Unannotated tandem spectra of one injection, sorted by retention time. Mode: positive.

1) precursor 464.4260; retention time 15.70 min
[99.114, 33]
[103.020, 33]
[107.085, 35]
[113.131, 63]
[127.010, 32]
[133.085, 100]
[151.095, 42]
[156.074, 50]
[170.122, 40]
[187.094, 56]
[195.118, 43]
[196.112, 35]
[219.989, 33]
[249.070, 32]
[277.248, 40]
[312.105, 47]
[319.131, 34]
[320.244, 30]
[361.139, 30]
[423.304, 32]
[435.358, 46]
[462.299, 100]

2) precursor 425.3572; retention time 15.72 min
[97.099, 1]
[99.119, 1]
[113.133, 1]
[121.106, 1]
[127.105, 1]
[130.163, 1]
[133.087, 1]
[133.114, 1]
[167.123, 1]
[184.020, 1]
[201.944, 1]
[203.122, 1]
[301.142, 1]
[315.112, 1]
[318.231, 3]
[318.264, 1]
[320.253, 1]
[382.220, 1]
[417.262, 1]
[423.238, 1]
[423.339, 7]
[425.357, 100]

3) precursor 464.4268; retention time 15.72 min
[97.103, 38]
[107.071, 42]
[109.105, 41]
[119.003, 30]
[125.128, 39]
[127.149, 33]
[128.142, 64]
[133.093, 66]
[134.100, 60]
[158.192, 39]
[171.139, 29]
[195.082, 36]
[236.998, 27]
[275.143, 30]
[278.096, 62]
[311.113, 38]
[351.133, 38]
[377.222, 58]
[458.394, 29]
[462.320, 100]
[462.410, 34]
[464.422, 39]

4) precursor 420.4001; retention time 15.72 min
[97.101, 25]
[98.039, 22]
[109.108, 19]
[111.044, 22]
[116.050, 22]
[133.083, 23]
[146.981, 29]
[149.027, 23]
[151.093, 76]
[155.067, 21]
[161.053, 22]
[170.059, 23]
[177.080, 24]
[250.190, 23]
[293.130, 28]
[302.146, 20]
[316.218, 22]
[334.235, 28]
[336.244, 32]
[372.396, 20]
[403.237, 21]
[418.284, 100]

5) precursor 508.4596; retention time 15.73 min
[113.132, 19]
[133.085, 100]
[134.090, 23]
[139.148, 17]
[151.100, 17]
[174.077, 22]
[177.116, 49]
[228.229, 18]
[269.150, 24]
[290.061, 19]
[319.254, 16]
[326.996, 23]
[343.189, 18]
[368.133, 31]
[399.281, 16]
[409.189, 17]
[425.449, 22]
[438.205, 22]
[439.208, 17]
[471.150, 16]
[483.975, 18]
[506.347, 78]

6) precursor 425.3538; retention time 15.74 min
[109.101, 4]
[115.966, 2]
[116.062, 2]
[120.088, 2]
[121.101, 2]
[131.161, 2]
[133.091, 2]
[160.014, 2]
[171.006, 2]
[189.017, 5]
[257.913, 2]
[272.228, 2]
[301.145, 4]
[308.283, 2]
[315.128, 4]
[318.244, 10]
[319.242, 2]
[320.243, 3]
[355.241, 2]
[423.340, 10]
[423.461, 2]
[425.357, 100]

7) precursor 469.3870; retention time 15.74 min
[97.108, 1]
[103.042, 1]
[116.051, 3]
[133.087, 2]
[170.206, 1]
[172.114, 6]
[175.118, 1]
[192.176, 1]
[212.227, 1]
[279.911, 1]
[283.144, 1]
[284.137, 1]
[285.032, 1]
[287.085, 1]
[318.258, 1]
[332.214, 1]
[355.258, 1]
[362.330, 1]
[385.296, 1]
[423.137, 1]
[467.370, 20]
[469.383, 100]

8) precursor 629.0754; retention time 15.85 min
[99.079, 16]
[117.090, 69]
[233.170, 20]
[313.199, 19]
[342.222, 23]
[371.242, 16]
[380.238, 27]
[389.242, 35]
[389.271, 28]
[409.266, 38]
[438.286, 22]
[447.290, 40]
[467.293, 17]
[467.807, 22]
[496.317, 18]
[505.341, 33]
[621.421, 40]
[621.493, 16]
[622.447, 19]
[626.402, 100]
[626.498, 18]
[627.386, 40]

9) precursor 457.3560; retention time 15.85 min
[118.971, 34]
[135.085, 30]
[183.100, 42]
[233.120, 30]
[247.202, 35]
[318.239, 33]
[320.249, 62]
[331.110, 42]
[389.267, 44]
[429.308, 30]
[455.263, 33]
[455.341, 100]

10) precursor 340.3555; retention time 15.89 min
[97.066, 5]
[97.105, 17]
[100.074, 13]
[101.078, 4]
[107.083, 7]
[110.108, 4]
[111.044, 4]
[111.116, 6]
[121.105, 4]
[123.115, 4]
[125.099, 6]
[125.135, 4]
[144.139, 11]
[146.009, 4]
[147.123, 4]
[153.127, 7]
[156.139, 4]
[237.050, 4]
[255.921, 4]
[299.170, 4]
[312.346, 6]
[340.356, 100]

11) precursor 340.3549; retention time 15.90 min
[95.086, 10]
[97.101, 13]
[100.073, 6]
[102.098, 12]
[103.097, 6]
[111.082, 11]
[112.119, 6]
[114.089, 9]
[114.124, 8]
[116.113, 7]
[121.097, 16]
[127.113, 7]
[149.127, 6]
[153.125, 9]
[158.161, 9]
[204.027, 6]
[209.193, 6]
[256.257, 6]
[296.338, 6]
[321.335, 6]
[338.348, 7]
[340.356, 100]

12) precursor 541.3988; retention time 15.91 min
[101.063, 4]
[117.097, 6]
[133.083, 5]
[143.094, 3]
[177.108, 3]
[213.041, 3]
[214.117, 3]
[329.154, 2]
[376.062, 4]
[431.125, 2]
[437.185, 4]
[437.216, 5]
[461.330, 5]
[495.232, 3]
[499.127, 2]
[525.220, 4]
[538.287, 2]
[538.348, 7]
[539.363, 32]
[539.482, 3]
[539.526, 3]
[541.399, 100]

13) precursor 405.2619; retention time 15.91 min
[112.046, 1]
[116.050, 1]
[119.085, 2]
[142.063, 3]
[149.028, 3]
[171.063, 2]
[196.113, 3]
[230.073, 1]
[264.154, 1]
[290.122, 2]
[293.137, 7]
[294.136, 3]
[297.222, 1]
[318.241, 3]
[318.267, 2]
[333.150, 1]
[358.184, 2]
[390.237, 5]
[391.217, 1]
[403.202, 1]
[403.332, 1]
[405.258, 100]

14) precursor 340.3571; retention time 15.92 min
[95.084, 12]
[97.110, 7]
[102.095, 13]
[104.048, 9]
[107.088, 12]
[109.100, 7]
[111.117, 9]
[114.093, 13]
[121.098, 7]
[128.112, 7]
[135.124, 6]
[141.123, 7]
[153.139, 7]
[163.161, 9]
[163.975, 7]
[168.138, 8]
[191.142, 8]
[200.206, 7]
[256.263, 8]
[271.162, 11]
[322.382, 11]
[340.357, 100]

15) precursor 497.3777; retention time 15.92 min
[104.918, 3]
[133.088, 12]
[157.089, 2]
[173.052, 2]
[181.090, 3]
[191.068, 4]
[199.127, 3]
[227.066, 4]
[256.099, 3]
[278.122, 3]
[314.088, 3]
[336.808, 3]
[387.102, 3]
[413.230, 3]
[455.262, 2]
[494.303, 3]
[494.457, 3]
[495.215, 4]
[495.327, 23]
[495.388, 16]
[495.433, 3]
[497.381, 100]

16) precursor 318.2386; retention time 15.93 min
[129.994, 1]
[185.118, 1]
[232.092, 1]
[253.001, 1]
[271.875, 1]
[316.225, 7]
[316.285, 1]
[318.240, 100]

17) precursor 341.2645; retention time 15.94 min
[95.082, 1]
[97.099, 1]
[139.127, 1]
[141.124, 1]
[165.109, 1]
[233.230, 1]
[235.253, 1]
[238.226, 1]
[238.264, 1]
[248.244, 1]
[275.031, 1]
[279.223, 2]
[280.232, 1]
[296.260, 1]
[298.963, 1]
[305.310, 1]
[322.326, 1]
[339.124, 1]
[339.259, 1]
[339.344, 2]
[341.265, 100]

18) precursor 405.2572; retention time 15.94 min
[97.101, 2]
[104.993, 1]
[133.117, 1]
[142.060, 2]
[171.062, 3]
[196.110, 4]
[204.177, 1]
[216.948, 1]
[239.180, 2]
[264.930, 1]
[283.255, 1]
[293.134, 5]
[318.238, 3]
[362.942, 1]
[364.914, 3]
[370.755, 1]
[390.252, 2]
[391.230, 2]
[403.201, 2]
[403.242, 2]
[403.273, 1]
[405.259, 100]

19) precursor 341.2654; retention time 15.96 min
[97.099, 31]
[101.088, 28]
[102.091, 66]
[107.083, 22]
[108.086, 26]
[111.115, 22]
[114.090, 30]
[115.092, 21]
[121.096, 21]
[133.069, 20]
[153.003, 20]
[156.141, 30]
[195.095, 27]
[214.217, 24]
[223.196, 26]
[255.076, 18]
[255.243, 24]
[257.265, 21]
[285.298, 19]
[297.206, 18]
[322.343, 25]
[341.264, 100]

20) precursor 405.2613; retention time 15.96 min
[98.032, 1]
[105.037, 1]
[112.050, 2]
[126.038, 1]
[142.075, 2]
[151.054, 2]
[157.058, 1]
[184.119, 1]
[194.090, 1]
[196.121, 4]
[220.109, 1]
[232.082, 1]
[293.129, 5]
[294.153, 1]
[318.235, 3]
[334.178, 1]
[358.316, 2]
[363.190, 1]
[390.217, 3]
[403.140, 1]
[403.291, 1]
[405.260, 100]

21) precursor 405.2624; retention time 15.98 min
[98.972, 2]
[119.083, 3]
[121.069, 2]
[142.061, 3]
[146.100, 2]
[155.080, 1]
[196.109, 7]
[197.117, 2]
[210.145, 2]
[262.138, 1]
[262.210, 1]
[276.127, 1]
[293.136, 5]
[294.136, 2]
[312.241, 1]
[318.241, 3]
[320.263, 3]
[365.130, 2]
[390.235, 3]
[391.218, 2]
[403.230, 3]
[405.260, 100]

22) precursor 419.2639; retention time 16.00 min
[101.968, 3]
[111.040, 5]
[119.089, 7]
[119.113, 4]
[140.134, 3]
[142.059, 4]
[149.017, 4]
[165.124, 4]
[171.062, 6]
[195.144, 6]
[197.112, 5]
[217.231, 4]
[284.264, 4]
[287.128, 4]
[293.135, 8]
[301.154, 4]
[315.071, 3]
[334.230, 6]
[334.262, 6]
[417.217, 6]
[417.280, 100]
[417.402, 8]

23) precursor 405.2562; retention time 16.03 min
[116.047, 2]
[116.070, 1]
[119.085, 2]
[142.061, 3]
[142.086, 1]
[155.070, 1]
[171.059, 2]
[183.118, 3]
[185.068, 1]
[196.113, 6]
[211.136, 2]
[232.094, 1]
[235.912, 1]
[255.084, 1]
[293.131, 6]
[315.203, 1]
[320.261, 2]
[331.201, 2]
[390.224, 1]
[391.226, 1]
[403.228, 2]
[405.258, 100]

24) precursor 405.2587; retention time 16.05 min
[98.032, 1]
[107.966, 1]
[119.082, 3]
[119.102, 1]
[133.977, 1]
[195.102, 1]
[196.114, 4]
[197.109, 1]
[213.120, 1]
[290.179, 1]
[293.143, 5]
[318.245, 1]
[319.123, 1]
[320.253, 1]
[333.169, 1]
[336.245, 1]
[348.272, 1]
[390.211, 2]
[393.235, 1]
[403.246, 2]
[403.353, 1]
[405.259, 100]

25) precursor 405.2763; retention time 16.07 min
[98.037, 56]
[107.964, 25]
[121.096, 25]
[128.989, 25]
[142.053, 35]
[155.063, 23]
[163.157, 35]
[166.013, 25]
[171.060, 37]
[196.109, 100]
[197.115, 30]
[200.100, 27]
[248.164, 24]
[260.083, 29]
[292.119, 23]
[293.147, 62]
[320.255, 52]
[337.223, 24]
[390.220, 34]
[391.219, 47]
[403.223, 41]
[403.275, 24]

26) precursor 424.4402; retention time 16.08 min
[95.086, 10]
[97.098, 11]
[111.118, 36]
[121.098, 22]
[123.112, 11]
[130.161, 22]
[133.082, 40]
[139.111, 100]
[149.096, 19]
[167.113, 18]
[180.084, 11]
[185.117, 76]
[186.120, 11]
[189.017, 15]
[203.125, 66]
[203.183, 13]
[219.187, 10]
[284.329, 17]
[301.138, 19]
[315.114, 15]
[318.248, 29]
[382.312, 14]

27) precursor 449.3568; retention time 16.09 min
[111.041, 2]
[116.056, 2]
[142.057, 3]
[149.022, 3]
[156.081, 4]
[186.093, 2]
[199.107, 2]
[200.093, 2]
[200.241, 2]
[223.225, 2]
[290.212, 2]
[324.138, 2]
[337.171, 6]
[337.233, 13]
[338.162, 2]
[338.242, 7]
[339.224, 2]
[378.265, 2]
[388.015, 2]
[413.130, 2]
[447.284, 6]
[449.356, 100]

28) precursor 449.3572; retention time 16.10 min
[149.033, 1]
[156.077, 2]
[167.991, 1]
[186.084, 2]
[215.088, 1]
[225.112, 4]
[243.114, 2]
[275.074, 1]
[279.043, 2]
[280.249, 2]
[333.258, 1]
[336.270, 1]
[337.161, 2]
[337.186, 2]
[337.234, 15]
[338.249, 3]
[341.182, 2]
[378.217, 1]
[391.209, 1]
[447.281, 4]
[447.704, 1]
[449.357, 100]

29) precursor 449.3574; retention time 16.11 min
[95.041, 1]
[98.029, 1]
[116.037, 2]
[127.038, 3]
[142.052, 2]
[156.076, 2]
[186.078, 2]
[199.092, 1]
[200.094, 2]
[232.085, 1]
[284.181, 1]
[336.166, 1]
[337.159, 2]
[337.234, 20]
[338.176, 2]
[339.228, 1]
[350.165, 2]
[379.222, 2]
[435.335, 2]
[447.291, 2]
[447.322, 2]
[449.356, 100]

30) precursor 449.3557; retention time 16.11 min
[111.041, 1]
[112.050, 1]
[127.035, 3]
[130.158, 1]
[149.130, 1]
[183.096, 1]
[186.086, 1]
[187.082, 1]
[199.090, 1]
[216.102, 1]
[243.119, 1]
[337.156, 2]
[337.234, 13]
[338.158, 1]
[338.241, 5]
[401.154, 1]
[421.249, 1]
[446.319, 1]
[446.453, 1]
[446.964, 1]
[447.288, 3]
[449.355, 100]

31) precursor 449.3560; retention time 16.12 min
[127.035, 1]
[145.124, 1]
[156.079, 2]
[186.091, 1]
[201.023, 1]
[303.238, 1]
[318.064, 1]
[323.122, 1]
[336.144, 1]
[337.157, 2]
[337.236, 10]
[338.240, 4]
[341.247, 1]
[342.263, 1]
[349.059, 1]
[368.448, 1]
[375.230, 1]
[377.360, 1]
[378.196, 1]
[406.280, 1]
[447.284, 2]
[449.356, 100]

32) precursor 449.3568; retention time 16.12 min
[98.038, 2]
[111.044, 1]
[156.076, 4]
[167.105, 1]
[186.089, 1]
[200.059, 1]
[332.212, 1]
[336.154, 1]
[337.170, 2]
[337.236, 18]
[338.170, 1]
[338.235, 5]
[378.191, 1]
[447.302, 4]
[449.357, 100]

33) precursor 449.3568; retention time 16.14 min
[111.042, 33]
[112.057, 16]
[127.038, 14]
[133.105, 18]
[155.179, 24]
[156.076, 68]
[171.062, 16]
[186.089, 32]
[195.117, 14]
[199.091, 22]
[215.087, 33]
[228.231, 28]
[242.281, 15]
[309.274, 15]
[337.161, 38]
[337.229, 100]
[337.263, 28]
[338.242, 25]
[377.231, 15]
[447.295, 15]
[447.342, 30]
[447.408, 24]

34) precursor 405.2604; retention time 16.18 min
[112.048, 4]
[114.123, 2]
[119.080, 2]
[125.057, 2]
[131.079, 2]
[133.025, 1]
[133.973, 2]
[155.061, 1]
[196.112, 6]
[199.113, 2]
[216.142, 2]
[239.063, 1]
[272.134, 2]
[292.132, 1]
[293.131, 8]
[293.168, 2]
[293.844, 2]
[294.152, 3]
[331.200, 1]
[336.257, 2]
[391.216, 1]
[405.258, 100]

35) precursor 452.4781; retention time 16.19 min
[128.121, 1]
[129.049, 1]
[134.085, 1]
[161.134, 1]
[200.205, 3]
[228.229, 3]
[228.257, 1]
[241.042, 1]
[256.264, 3]
[257.263, 1]
[270.073, 1]
[270.312, 1]
[284.296, 2]
[318.245, 2]
[320.254, 1]
[338.246, 2]
[340.374, 1]
[341.365, 1]
[345.268, 1]
[408.164, 1]
[450.284, 32]
[452.482, 100]

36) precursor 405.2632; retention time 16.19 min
[98.031, 2]
[109.101, 2]
[112.047, 2]
[113.056, 1]
[115.964, 1]
[119.087, 2]
[142.058, 1]
[155.066, 1]
[168.034, 1]
[171.062, 3]
[196.109, 5]
[211.149, 2]
[265.120, 1]
[269.060, 1]
[277.184, 1]
[293.135, 4]
[294.131, 2]
[336.164, 2]
[336.275, 2]
[390.221, 2]
[403.211, 1]
[405.259, 100]

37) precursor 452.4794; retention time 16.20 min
[111.039, 1]
[116.109, 1]
[156.078, 1]
[163.132, 1]
[173.079, 1]
[173.103, 1]
[186.183, 1]
[200.078, 1]
[200.200, 5]
[201.206, 1]
[201.224, 1]
[228.235, 4]
[256.268, 3]
[284.295, 2]
[285.285, 1]
[318.243, 1]
[326.336, 1]
[337.238, 1]
[411.212, 1]
[449.294, 2]
[450.289, 26]
[452.480, 100]

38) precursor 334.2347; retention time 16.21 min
[95.051, 11]
[95.084, 15]
[112.119, 14]
[114.091, 13]
[119.085, 100]
[194.196, 14]
[196.978, 13]
[201.086, 12]
[205.024, 11]
[210.106, 10]
[219.169, 12]
[236.125, 11]
[239.153, 18]
[240.262, 36]
[242.268, 12]
[243.071, 10]
[257.223, 10]
[272.877, 11]
[288.205, 12]
[332.213, 29]
[332.320, 9]
[334.235, 35]

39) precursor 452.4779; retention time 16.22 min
[102.092, 1]
[116.107, 1]
[133.084, 1]
[181.087, 1]
[200.199, 6]
[228.230, 3]
[242.280, 1]
[256.274, 1]
[256.302, 1]
[257.297, 1]
[284.298, 2]
[285.294, 1]
[298.320, 1]
[318.241, 1]
[329.112, 1]
[338.164, 1]
[338.287, 1]
[392.215, 1]
[449.284, 1]
[450.297, 21]
[450.456, 1]
[452.480, 100]

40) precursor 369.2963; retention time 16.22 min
[107.081, 15]
[109.095, 19]
[116.111, 13]
[130.159, 12]
[133.079, 12]
[157.090, 15]
[175.130, 11]
[182.019, 9]
[185.025, 13]
[219.029, 11]
[233.031, 11]
[260.155, 10]
[285.302, 35]
[297.859, 9]
[323.185, 9]
[324.320, 9]
[324.351, 11]
[325.318, 11]
[332.195, 10]
[341.195, 10]
[367.282, 14]
[369.299, 100]

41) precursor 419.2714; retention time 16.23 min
[95.029, 4]
[101.071, 4]
[118.940, 4]
[119.086, 7]
[149.025, 4]
[157.080, 4]
[246.180, 4]
[284.294, 4]
[291.110, 4]
[294.141, 5]
[301.125, 4]
[306.220, 6]
[319.242, 4]
[333.181, 6]
[334.230, 4]
[337.257, 4]
[389.244, 4]
[417.223, 8]
[417.281, 82]
[417.397, 4]
[417.452, 4]
[419.272, 100]

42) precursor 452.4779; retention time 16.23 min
[102.092, 1]
[133.089, 1]
[140.145, 1]
[200.201, 4]
[210.117, 1]
[218.107, 1]
[228.230, 2]
[229.234, 1]
[256.262, 2]
[284.290, 1]
[284.333, 1]
[338.215, 1]
[449.306, 1]
[449.342, 1]
[450.291, 19]
[452.481, 100]

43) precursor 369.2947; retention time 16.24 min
[102.071, 12]
[119.065, 9]
[133.069, 10]
[141.103, 10]
[143.124, 7]
[199.150, 12]
[207.203, 7]
[217.055, 9]
[229.232, 9]
[231.066, 11]
[268.256, 9]
[280.287, 13]
[281.042, 8]
[282.716, 10]
[283.259, 11]
[311.273, 7]
[324.334, 13]
[325.313, 8]
[341.212, 10]
[367.175, 12]
[367.283, 13]
[369.293, 100]

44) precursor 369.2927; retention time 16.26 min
[95.109, 10]
[151.026, 10]
[198.178, 16]
[200.204, 25]
[201.155, 14]
[212.148, 16]
[242.047, 9]
[259.056, 11]
[262.139, 15]
[264.187, 9]
[284.272, 9]
[286.302, 9]
[294.201, 10]
[295.202, 10]
[310.326, 9]
[322.300, 8]
[324.336, 15]
[326.186, 12]
[367.086, 12]
[367.171, 15]
[367.213, 12]
[369.294, 100]

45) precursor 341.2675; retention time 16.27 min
[97.064, 9]
[98.073, 10]
[98.107, 7]
[107.082, 8]
[109.088, 7]
[110.107, 13]
[114.100, 8]
[120.059, 8]
[135.003, 8]
[153.124, 14]
[155.025, 8]
[155.152, 9]
[156.169, 8]
[173.055, 9]
[186.220, 14]
[225.150, 7]
[232.139, 7]
[233.089, 9]
[253.236, 8]
[274.090, 7]
[322.350, 9]
[341.265, 100]

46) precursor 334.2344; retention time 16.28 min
[95.086, 8]
[105.063, 9]
[119.086, 100]
[120.085, 10]
[132.085, 15]
[150.024, 11]
[158.070, 11]
[159.075, 8]
[178.080, 9]
[189.113, 12]
[213.159, 9]
[223.164, 10]
[238.230, 9]
[240.163, 9]
[240.266, 25]
[241.266, 14]
[241.281, 17]
[247.053, 10]
[287.137, 9]
[332.255, 9]
[332.324, 17]
[334.233, 22]

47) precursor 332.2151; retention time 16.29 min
[111.084, 2]
[119.085, 14]
[129.985, 3]
[155.142, 2]
[183.101, 3]
[184.900, 2]
[185.115, 3]
[194.117, 3]
[212.239, 5]
[214.248, 2]
[240.268, 3]
[250.022, 2]
[289.120, 3]
[290.210, 2]
[291.053, 2]
[291.078, 2]
[293.111, 2]
[303.296, 2]
[330.158, 2]
[330.235, 19]
[330.336, 5]
[332.219, 100]

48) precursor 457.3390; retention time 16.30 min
[129.994, 29]
[135.081, 21]
[167.097, 27]
[181.081, 37]
[188.025, 22]
[189.014, 21]
[189.039, 21]
[205.019, 23]
[244.091, 22]
[283.266, 24]
[313.164, 23]
[315.198, 21]
[319.243, 25]
[320.258, 25]
[329.102, 24]
[331.111, 92]
[350.230, 33]
[375.200, 35]
[455.186, 22]
[455.327, 100]
[455.367, 36]
[455.497, 22]

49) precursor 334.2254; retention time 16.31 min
[104.067, 10]
[105.962, 17]
[114.099, 12]
[119.085, 100]
[121.106, 13]
[128.110, 21]
[140.101, 11]
[165.022, 16]
[167.100, 11]
[167.994, 12]
[189.011, 9]
[190.083, 12]
[195.876, 12]
[212.235, 16]
[219.206, 11]
[240.265, 54]
[240.294, 10]
[241.265, 11]
[243.063, 9]
[249.079, 10]
[262.197, 12]
[332.208, 33]

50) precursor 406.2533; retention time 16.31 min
[107.981, 2]
[119.085, 4]
[142.061, 1]
[155.072, 1]
[171.061, 2]
[173.021, 2]
[180.087, 2]
[187.081, 2]
[187.100, 2]
[189.046, 1]
[196.111, 11]
[197.111, 2]
[197.128, 2]
[211.135, 2]
[280.171, 1]
[293.138, 6]
[293.174, 2]
[294.155, 2]
[324.164, 2]
[333.162, 2]
[390.258, 2]
[406.255, 100]

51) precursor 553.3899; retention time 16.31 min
[118.094, 8]
[129.985, 8]
[132.055, 8]
[133.081, 16]
[140.161, 8]
[177.106, 8]
[179.149, 8]
[245.107, 9]
[263.224, 8]
[283.019, 8]
[313.180, 100]
[314.181, 28]
[317.167, 10]
[320.266, 10]
[371.226, 12]
[449.348, 16]
[449.382, 11]
[488.275, 10]
[550.015, 8]
[551.352, 82]
[551.649, 10]
[553.383, 48]

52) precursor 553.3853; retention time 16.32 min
[97.101, 6]
[101.059, 6]
[133.078, 7]
[140.135, 6]
[175.050, 8]
[177.105, 13]
[259.123, 7]
[263.194, 7]
[269.072, 8]
[275.064, 6]
[313.179, 100]
[314.188, 8]
[314.225, 9]
[345.183, 7]
[355.063, 7]
[359.192, 6]
[449.372, 6]
[550.634, 22]
[550.693, 9]
[551.350, 43]
[551.613, 15]
[553.385, 20]

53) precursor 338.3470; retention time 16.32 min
[95.087, 89]
[97.067, 62]
[97.101, 100]
[100.083, 59]
[107.087, 38]
[111.086, 44]
[111.113, 51]
[114.088, 31]
[121.105, 59]
[123.116, 68]
[125.108, 73]
[135.117, 40]
[149.137, 45]
[155.136, 27]
[163.157, 32]
[181.158, 27]
[193.086, 31]
[201.129, 37]
[256.258, 51]
[282.282, 41]
[317.342, 33]
[336.257, 33]

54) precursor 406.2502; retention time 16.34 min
[102.090, 1]
[103.059, 2]
[107.967, 2]
[113.057, 2]
[119.086, 7]
[142.059, 4]
[155.064, 3]
[187.073, 2]
[196.113, 12]
[197.113, 1]
[212.118, 3]
[228.158, 1]
[291.171, 1]
[292.127, 3]
[293.130, 9]
[294.128, 2]
[333.161, 1]
[336.243, 2]
[336.302, 1]
[391.218, 2]
[404.257, 1]
[406.256, 100]

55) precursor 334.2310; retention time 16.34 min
[95.089, 17]
[119.056, 13]
[119.085, 100]
[120.086, 17]
[129.984, 10]
[135.113, 11]
[165.037, 8]
[176.066, 8]
[180.171, 8]
[196.116, 10]
[203.144, 10]
[219.167, 16]
[222.127, 11]
[232.087, 10]
[238.160, 9]
[239.160, 12]
[240.268, 57]
[241.271, 19]
[289.266, 8]
[316.186, 16]
[332.206, 13]
[332.325, 13]

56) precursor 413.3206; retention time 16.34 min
[107.106, 2]
[119.084, 1]
[129.987, 2]
[130.153, 1]
[151.023, 2]
[153.114, 1]
[161.016, 1]
[212.145, 1]
[227.008, 1]
[228.226, 1]
[236.063, 1]
[256.035, 1]
[257.195, 1]
[278.953, 1]
[285.067, 2]
[298.220, 1]
[301.063, 2]
[303.090, 2]
[331.177, 1]
[411.309, 2]
[411.431, 2]
[413.323, 100]

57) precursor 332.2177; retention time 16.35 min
[116.050, 2]
[119.084, 8]
[120.087, 3]
[130.003, 2]
[162.149, 3]
[194.054, 2]
[194.120, 4]
[197.974, 4]
[212.235, 6]
[240.269, 8]
[241.267, 3]
[246.095, 2]
[259.109, 2]
[265.141, 2]
[271.145, 2]
[286.140, 2]
[287.163, 2]
[291.062, 2]
[330.207, 16]
[330.240, 26]
[330.338, 4]
[332.219, 100]

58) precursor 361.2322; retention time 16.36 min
[117.065, 9]
[119.086, 100]
[120.093, 14]
[123.113, 11]
[140.079, 9]
[165.084, 11]
[217.102, 10]
[228.180, 10]
[228.232, 13]
[240.261, 11]
[242.042, 9]
[261.107, 10]
[262.127, 10]
[268.300, 45]
[269.332, 16]
[277.058, 10]
[318.231, 13]
[321.157, 9]
[323.177, 15]
[345.288, 11]
[359.211, 13]
[359.243, 10]

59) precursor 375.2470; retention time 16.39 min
[107.981, 3]
[126.970, 4]
[132.983, 7]
[135.003, 5]
[135.118, 3]
[164.140, 3]
[165.092, 4]
[171.088, 4]
[172.121, 4]
[189.094, 3]
[194.120, 3]
[198.077, 3]
[268.327, 3]
[281.263, 3]
[288.190, 3]
[295.279, 3]
[297.287, 4]
[330.209, 5]
[333.152, 3]
[354.315, 3]
[373.253, 100]
[375.249, 23]

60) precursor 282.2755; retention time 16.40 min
[95.086, 68]
[97.065, 65]
[97.101, 100]
[100.074, 79]
[100.105, 15]
[102.089, 18]
[107.085, 63]
[109.101, 52]
[110.108, 27]
[111.080, 57]
[114.090, 39]
[114.132, 14]
[115.091, 17]
[119.090, 14]
[121.102, 40]
[122.110, 15]
[123.114, 15]
[125.096, 28]
[133.104, 14]
[134.098, 27]
[135.124, 19]
[240.287, 12]

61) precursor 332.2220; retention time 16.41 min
[119.084, 11]
[129.992, 4]
[134.094, 2]
[137.111, 2]
[153.045, 2]
[158.956, 2]
[183.096, 3]
[194.114, 2]
[212.241, 2]
[213.232, 2]
[224.134, 2]
[239.156, 2]
[240.267, 7]
[246.097, 2]
[264.196, 2]
[289.207, 1]
[290.211, 2]
[330.143, 5]
[330.232, 21]
[330.283, 2]
[330.318, 5]
[332.218, 100]

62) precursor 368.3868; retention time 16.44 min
[130.158, 32]
[130.980, 6]
[133.063, 4]
[149.021, 3]
[185.005, 6]
[186.183, 4]
[212.191, 4]
[214.215, 5]
[232.093, 6]
[256.265, 8]
[262.184, 4]
[269.260, 3]
[284.292, 4]
[291.201, 4]
[312.324, 37]
[313.327, 15]
[324.322, 10]
[326.285, 4]
[333.243, 6]
[366.220, 5]
[366.370, 6]
[368.386, 100]

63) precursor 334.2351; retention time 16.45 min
[95.081, 11]
[103.053, 7]
[104.058, 9]
[107.971, 7]
[114.057, 8]
[119.085, 100]
[129.989, 28]
[134.107, 9]
[135.013, 7]
[145.024, 8]
[159.096, 8]
[194.123, 8]
[213.011, 10]
[213.070, 7]
[222.144, 7]
[240.272, 31]
[240.304, 13]
[241.280, 8]
[294.999, 8]
[332.215, 22]
[332.245, 12]
[332.329, 10]

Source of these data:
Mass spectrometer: compact
Study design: Wild type and laeA regulator mutant Penicillium solitum were grown on cheese curd agar and extracted with acetonitrile. The design compares the secondary metabolite profiles of the mutant with wild type, with an uninoculated agar control.
Run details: run type: blank; method: LC-MS/MS, Bruker compact
Study: 20200304 WT laeA P.solitum extracts
